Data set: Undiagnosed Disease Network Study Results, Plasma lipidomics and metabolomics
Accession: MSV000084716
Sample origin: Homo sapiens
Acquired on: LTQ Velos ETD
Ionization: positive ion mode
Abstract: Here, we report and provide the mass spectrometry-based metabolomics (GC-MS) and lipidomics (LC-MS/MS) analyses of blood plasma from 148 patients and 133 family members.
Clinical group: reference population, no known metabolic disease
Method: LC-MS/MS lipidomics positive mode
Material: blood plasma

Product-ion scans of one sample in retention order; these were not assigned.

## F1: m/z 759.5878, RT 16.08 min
strong (>30%): 184.0739
medium (5-30%): 123.0417 149.0448 162.9554 181.0833 185.0773 195.0989 221.0856 237.1082 281.0532 282.0526 299.0615 341.0190 342.0206 360.0318 415.0314 416.0331
weak (<5%): 106.9582 172.9739 208.7856 220.9433 253.1071 300.0578 333.1831 359.0308 578.6010 601.3795 672.4545

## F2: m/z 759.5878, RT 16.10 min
strong (>30%): 281.1583 430.1886 503.2182 504.2249 629.3416 635.5723 699.4885 701.6149 741.6563
medium (5-30%): 184.1596 282.0688 283.0936 311.2665 399.2224 429.1561 441.1942 457.3071 513.1177 618.6138 620.0822 671.5015 683.2930 685.4877 700.7484 713.5206 724.6788 729.6486 742.7650

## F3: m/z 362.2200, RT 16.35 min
strong (>30%): 344.2846 345.1494
medium (5-30%): 97.0531 99.0533 101.0237 109.0665 111.1467 113.1256 115.1412 123.0954 132.1071 133.1512 139.1503 157.0249 181.1305 215.1515 231.2219 233.8915 260.1369 285.2141 287.1605 295.3058 299.1595 302.2522 327.2472 343.4115 354.2412
weak (<5%): 232.1996

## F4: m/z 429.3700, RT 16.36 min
strong (>30%): 165.1115 341.0574 411.4243
medium (5-30%): 163.1422 175.1465 177.1404 191.1087 205.1350 219.1577 233.1693 303.2766 359.1569 373.3392 401.3853
weak (<5%): 137.1143 149.1470 189.1860 201.1275 215.1443 261.2373 275.2189 289.2838 311.3715 317.3053 331.4005 345.3520 383.3734 387.3148

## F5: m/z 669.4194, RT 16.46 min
strong (>30%): 311.3266 611.4567
medium (5-30%): 267.2350 283.2835 284.3305 312.3252 337.2699 339.2607 353.2335 367.2673 409.3071 423.2198 425.2184 481.3825 531.4207 537.4464 539.4460 553.3847 575.4913 581.4254 593.4658 609.4500 613.1279 633.6564 637.6056 651.5818 652.5865 660.1559

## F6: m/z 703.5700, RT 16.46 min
strong (>30%): 184.0644
medium (5-30%): 185.0575 186.0833 684.7764 685.6714
weak (<5%): 483.3109 645.4040 647.4319 671.5205 686.5363 694.9890

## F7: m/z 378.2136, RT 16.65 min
strong (>30%): 99.0676 113.0859 115.1274 157.0646 248.1689 318.2545 359.4209 360.2587 361.2513
medium (5-30%): 95.0450 97.1351 101.1399 123.0896 131.1062 137.1572 141.1151 142.1846 155.1515 159.1588 195.1695 290.1092 307.3805 315.3038 317.2290 333.1593 342.3086 343.1685 369.1812

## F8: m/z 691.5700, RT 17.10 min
strong (>30%): 184.0457
medium (5-30%): 185.0530 186.0239 672.6030 673.7070
weak (<5%): 592.6325 593.6919 691.5636

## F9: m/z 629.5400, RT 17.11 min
strong (>30%): 342.3617
medium (5-30%): 269.2555 270.2632 343.3064
weak (<5%): 203.2292 267.3041 271.3160 344.2679 395.3284 396.3824

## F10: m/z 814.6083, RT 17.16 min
strong (>30%): 146.9822 631.4709
medium (5-30%): 184.0737 341.3062 342.3092 609.4885 629.5420 755.4631
weak (<5%): 91.0542 93.0696 95.0856 105.0697 109.1010 119.0859 123.1178 133.1021 185.0775 225.2232 343.3157 427.2225 464.3185 513.2408 577.3453 754.1054 796.5677 805.0078 814.6005

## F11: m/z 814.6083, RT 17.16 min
strong (>30%): 629.6039 755.5067
medium (5-30%): 627.5993 628.6506 631.5765 756.6200
weak (<5%): 184.1133 603.6700 782.6562 796.7344 797.6305

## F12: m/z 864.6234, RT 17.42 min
strong (>30%): 184.0740 596.4750
medium (5-30%): 119.0851 123.0799 146.9823 150.0638 178.8230 249.1468 269.0197 320.0383 327.1456 337.1549 390.7050 425.4748 477.2267 478.3205 504.0139 524.3160 526.3325 574.4884 595.4645 643.5249 657.9998 720.4686 745.4636 752.3228 779.5435 804.5344

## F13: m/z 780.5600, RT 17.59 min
strong (>30%): 184.0779 720.5751
medium (5-30%): 596.5516 719.6060 721.5512
weak (<5%): 595.6321 597.6281

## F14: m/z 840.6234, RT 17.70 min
strong (>30%): 655.6161 781.4396 782.6025
medium (5-30%): 184.1591 500.4066 502.4951 653.5742 654.6759 657.6308 804.5732 805.5828 808.6749 822.7142 823.6356
weak (<5%): 564.4023 570.4728 576.4169 577.2695 586.4485 629.5527 701.5356 713.0824 740.5728 752.3170 764.7816 778.6028 797.1925 821.8884

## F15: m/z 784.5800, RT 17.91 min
strong (>30%): 184.0438
medium (5-30%): 185.0057 724.5583 725.5115
weak (<5%): 186.0258 723.5137 784.5913

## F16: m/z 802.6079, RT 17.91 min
strong (>30%): 184.0739 444.2198 619.4668
medium (5-30%): 146.9823 185.0777 282.0413 445.2233 455.1859 502.3316 503.2911 597.4882 618.5247 652.4357 682.4478 683.4529
weak (<5%): 95.0858 99.0764 104.1068 125.0010 148.9038 162.9474 170.9096 176.0197 240.0295 331.3514 504.3110 653.4507 760.7551

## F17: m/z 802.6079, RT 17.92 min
strong (>30%): 743.6345 744.7114
medium (5-30%): 184.0500 619.5719 742.6216 759.5864
weak (<5%): 444.3750 445.4579 502.4321 503.4381 504.3843 524.5157 661.6165 682.5762 683.6260 766.6763 767.5681 783.8599 784.7903 785.7775

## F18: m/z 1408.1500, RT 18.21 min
strong (>30%): 703.7726 704.6903 886.8162 887.7822
medium (5-30%): 705.6453 888.7448
weak (<5%): 367.2015 685.6906 686.6868 706.5609 717.6772 718.7034 807.8219 889.6688

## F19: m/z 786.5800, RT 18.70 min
strong (>30%): 184.0739 185.0775 186.0782
medium (5-30%): 187.0815 645.4869
weak (<5%): 120.9665 125.0001 127.0044 164.0090 623.5037

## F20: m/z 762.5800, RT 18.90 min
strong (>30%): 184.0739 185.0775 186.0783
medium (5-30%): 187.0816
weak (<5%): 125.0001 127.0042 188.0831

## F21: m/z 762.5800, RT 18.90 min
strong (>30%): 184.0661 185.0725 186.0913
medium (5-30%): 187.0739
weak (<5%): 188.1715

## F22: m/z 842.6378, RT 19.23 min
strong (>30%): 146.9822 184.0737 659.5032
medium (5-30%): 637.5189 783.4966
weak (<5%): 112.9464 143.8666 282.8753 293.0884 307.9348 367.4117 434.0870 455.2526 470.3119 502.3280

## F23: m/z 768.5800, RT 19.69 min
strong (>30%): 184.0623
medium (5-30%): 185.0560 527.3820
weak (<5%): 186.0651 480.3998 481.4278 526.3169 528.3676 587.6370 627.5912 709.6330

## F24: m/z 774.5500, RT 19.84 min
strong (>30%): 184.0740
medium (5-30%): 185.0776 385.2754
weak (<5%): 125.0002 186.0783 292.3011 390.2779

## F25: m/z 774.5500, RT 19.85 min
strong (>30%): 184.0588 390.2841
medium (5-30%): 185.0290 385.2372 649.6481 650.5568 756.6586
weak (<5%): 186.0284 715.6310

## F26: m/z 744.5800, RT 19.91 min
strong (>30%): 184.0771
medium (5-30%): 185.0553 503.4003
weak (<5%): 186.0605 481.3853 502.4050 504.3583 603.6522

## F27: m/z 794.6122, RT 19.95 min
strong (>30%): 184.1028 735.5870
medium (5-30%): 611.5891
weak (<5%): 736.5453

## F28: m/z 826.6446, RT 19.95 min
strong (>30%): 767.5921 768.6888
medium (5-30%): 184.1409 462.4866 464.3774 508.5480 514.3040 520.4799 552.4880 641.7169 643.6597 681.8315 685.7412 691.5638 766.3574 770.8657 790.7479 791.6702 794.8053 795.9805 797.1095 808.9984 809.8760
weak (<5%): 318.3339 440.3395 803.3624 807.9824 817.5665

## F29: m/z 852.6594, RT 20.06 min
strong (>30%): 735.6536 792.5349 793.5211 794.6952
medium (5-30%): 183.9811 464.7950 490.4372 579.5200 668.6973 669.5598 767.4991 791.7726 795.6827 817.7895 832.6161 834.4185 835.7028
weak (<5%): 283.1179 466.4415 544.4319 610.5072 627.5898 667.5698 720.6961 734.6004 808.7584 816.9539 826.6028

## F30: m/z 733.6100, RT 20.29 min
strong (>30%): 184.0737
medium (5-30%): 185.0773 186.0779
weak (<5%): 124.9998

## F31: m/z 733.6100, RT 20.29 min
strong (>30%): 184.0620
medium (5-30%): 185.0834 186.0909 715.6588

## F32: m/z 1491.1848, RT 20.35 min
strong (>30%): 731.6245 760.5842 943.6736
medium (5-30%): 774.6680
weak (<5%): 713.6160 745.6336 863.7688 884.6514 914.6405 1432.0327

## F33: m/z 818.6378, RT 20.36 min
strong (>30%): 760.6669
medium (5-30%): 184.1409 759.8374
weak (<5%): 504.3624 505.4708 507.4220 676.8276 677.7708 689.9740 690.5931 758.8027 761.3440 800.5845 801.6648

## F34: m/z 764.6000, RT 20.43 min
strong (>30%): 184.0739 185.0774 186.0782
medium (5-30%): 187.0818
weak (<5%): 104.1068 125.0000 127.0044 188.0822 478.3311 504.3455

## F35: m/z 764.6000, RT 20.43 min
strong (>30%): 184.0722 185.0384 186.0554
medium (5-30%): 187.0471
weak (<5%): 188.0813 478.3981 498.4039 504.3717 507.4188 623.6348 637.0514 721.5903 735.6240

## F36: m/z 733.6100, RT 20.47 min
strong (>30%): 184.0739
medium (5-30%): 185.0776 186.0783
weak (<5%): 125.0003

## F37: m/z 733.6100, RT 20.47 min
strong (>30%): 184.0297
medium (5-30%): 185.0340 186.1014 715.7136
weak (<5%): 587.6364 609.6493 715.0206 716.6553

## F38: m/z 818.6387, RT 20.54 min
strong (>30%): 184.0885 676.8489 759.6475 760.7576
medium (5-30%): 504.4493 505.4429 506.4705 526.4149 633.6080 666.0018 675.8478 677.5048 690.2205
weak (<5%): 507.4470 508.5230 527.4910 528.4512 534.9974 552.4643 554.4119 603.7150 627.6561 635.6029 786.9500 788.6328 789.3046 798.6871 801.6306

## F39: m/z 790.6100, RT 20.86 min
strong (>30%): 184.0739 185.0775 186.0782
medium (5-30%): 187.0816
weak (<5%): 125.0000 127.0041 188.0826

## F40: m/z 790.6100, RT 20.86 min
strong (>30%): 184.0563 185.0618 186.0751
medium (5-30%): 187.0270
weak (<5%): 504.4744 527.3929

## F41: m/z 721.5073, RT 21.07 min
strong (>30%): 184.0458
medium (5-30%): 185.2154 580.5175 597.6022 663.4948 703.7235
weak (<5%): 186.1206 235.1430 264.2476 283.2930 284.2716 425.3021 434.4185 437.2600 456.4111 477.3984 483.4430 486.7199 493.4634 501.3655 539.6487 542.3352 591.5156 596.5225 661.9127 676.5154 677.4525 704.5508

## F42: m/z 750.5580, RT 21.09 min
strong (>30%): 184.0739
medium (5-30%): 146.9822 185.0776 186.0784
weak (<5%): 125.0003 361.2779 387.2903 603.5384 604.5388 625.5182 626.5210

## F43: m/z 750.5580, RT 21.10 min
strong (>30%): 184.0594 625.6208 626.6112
medium (5-30%): 185.0465 364.2616 387.3370 390.3864 392.3997 663.5289
weak (<5%): 186.0837 359.3737 361.3829 465.3585 603.7134 604.6654 609.7186 651.6157 652.7162 706.5944 707.6677 732.7407

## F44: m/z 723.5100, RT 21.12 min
strong (>30%): 599.5986 625.6503 663.5730 664.5613 705.2354
medium (5-30%): 184.0630 185.0362 283.3401 421.3429 465.1858 576.5813 577.6346 598.6215 651.4918 679.5967 695.7770 706.4917 714.4224
weak (<5%): 173.0649 186.1418 317.0370 503.0120 535.4451 575.6329 623.5462 662.6844 680.6541 689.8380

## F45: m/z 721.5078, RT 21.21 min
strong (>30%): 184.0739
medium (5-30%): 185.0777 186.0784
weak (<5%): 117.9858 125.0008 130.0305 186.8691 187.0830 192.8493 270.0641 306.7118 325.7355 470.5562 556.5215 588.4349 609.6704 716.4213

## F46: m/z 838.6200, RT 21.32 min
strong (>30%): 184.0896
medium (5-30%): 185.0934 778.6903 779.7205
weak (<5%): 186.0650 525.5237 553.4391 654.7147 655.8517 777.8376

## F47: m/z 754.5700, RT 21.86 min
strong (>30%): 362.2907 392.3079 393.2803 394.2698 736.6434
medium (5-30%): 361.2315 363.2914 735.6056
weak (<5%): 394.9597 613.6725 695.6496 734.7644 754.5760

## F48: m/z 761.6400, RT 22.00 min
strong (>30%): 184.0770
medium (5-30%): 185.0773 186.0704 743.7542
weak (<5%): 742.8395

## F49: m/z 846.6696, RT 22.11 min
strong (>30%): 788.7137
medium (5-30%): 661.7675 787.6942
weak (<5%): 705.8235 787.0319 816.6576

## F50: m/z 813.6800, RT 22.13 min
strong (>30%): 184.0762
medium (5-30%): 185.0661 753.6382 794.7805 795.7642
weak (<5%): 186.0317 629.6970 752.6721 754.6395

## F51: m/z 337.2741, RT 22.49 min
strong (>30%): 245.2383 263.2369 319.2752
medium (5-30%): 81.0925 93.0896 95.1079 107.1064 109.0877 119.0756 121.0778 123.0898 125.1537 133.0320 135.1662 137.0817 147.1118 149.1437 151.1918 161.1226 163.1288 175.2074 177.1602 179.1201 189.1795 193.2098 307.3465
weak (<5%): 105.1120 181.1972
